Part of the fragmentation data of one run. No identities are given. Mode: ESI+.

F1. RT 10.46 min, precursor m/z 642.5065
108.0788	100
57.0691	99
74.0600	61
205.1577	51
149.0978	38
71.0860	34
82.0631	34
642.5093	30

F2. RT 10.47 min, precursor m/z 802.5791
802.5806	100
582.5428	7
269.2611	6
285.2234	2
773.5449	2
668.5574	2
791.0004	1
376.3230	1

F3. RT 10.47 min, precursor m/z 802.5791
185.0427	100
84.0164	70
802.5875	59
374.3003	54
141.0162	51
180.0643	38
202.0464	36
494.3199	27
609.4097	26
109.1018	26
610.4309	23
390.3310	22
168.0621	19
157.0454	18
492.2965	15
376.3177	15
566.3635	14
608.4080	13

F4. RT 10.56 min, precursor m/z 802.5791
802.5779	100
622.4241	3
606.4758	2
745.4973	1
749.4669	1
390.3310	1
786.5306	1
540.3453	1

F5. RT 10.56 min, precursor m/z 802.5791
802.5811	100
785.5780	4
112.0124	4
124.0741	4
622.5114	3
390.3334	3
185.0436	2
363.3279	2
774.2124	2
203.0504	2
376.3165	1
70.0673	1
761.4841	1
730.4820	1
308.2099	1
609.4186	1
723.5090	1

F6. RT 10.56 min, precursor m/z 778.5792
778.5794	100
163.0774	5
600.5338	4
691.5184	4
618.5383	3
421.3445	2
618.5878	2
760.5989	2
446.1359	2
762.5758	2
692.4732	1
524.3132	1
616.5323	1
675.5007	1
600.7000	1
761.5685	1
241.1914	1
745.5905	1

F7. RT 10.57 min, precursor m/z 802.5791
802.5797	100
185.0402	4
147.0779	2
786.5493	1
676.4612	1
532.4042	1
560.4476	1
569.3768	1
776.8504	1

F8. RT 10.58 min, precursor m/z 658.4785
658.4832	100
490.3451	24
605.4897	23
640.5549	20
640.5269	17
391.2944	14
133.0635	7
330.1988	6
630.5299	1

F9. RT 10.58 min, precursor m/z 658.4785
68.0184	100
123.0149	61
602.4642	42
599.4803	37
476.3792	33
433.3492	32
226.1396	30
543.3639	29
630.5037	23
642.5098	23
626.5129	14
349.2044	11
335.2172	7

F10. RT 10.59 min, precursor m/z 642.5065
642.5059	100
608.5585	2
374.2662	2
60.0439	1
626.4811	1
627.5520	1
586.4824	1
581.5051	1

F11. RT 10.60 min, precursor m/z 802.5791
802.5791	100
255.2071	5
478.2715	3
600.5287	2
332.7266	1
629.4492	1
660.4741	1

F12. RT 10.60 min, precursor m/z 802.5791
390.3349	100
84.0172	71
802.5803	51
95.0094	51
146.0208	50
185.0408	50
478.2765	44
134.0923	31
391.3352	29
278.1708	29
622.4251	29
157.0458	26
201.0318	26
622.5096	15
493.2991	14
785.5759	13
113.0208	11
376.3169	11

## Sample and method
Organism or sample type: Tunicata
MS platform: 6545 Q-TOF LC/MS
Preparation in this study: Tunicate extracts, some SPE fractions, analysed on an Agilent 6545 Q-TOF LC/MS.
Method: Agilent 6545 Q-TOF LC/MS
Material: tunicate
Study: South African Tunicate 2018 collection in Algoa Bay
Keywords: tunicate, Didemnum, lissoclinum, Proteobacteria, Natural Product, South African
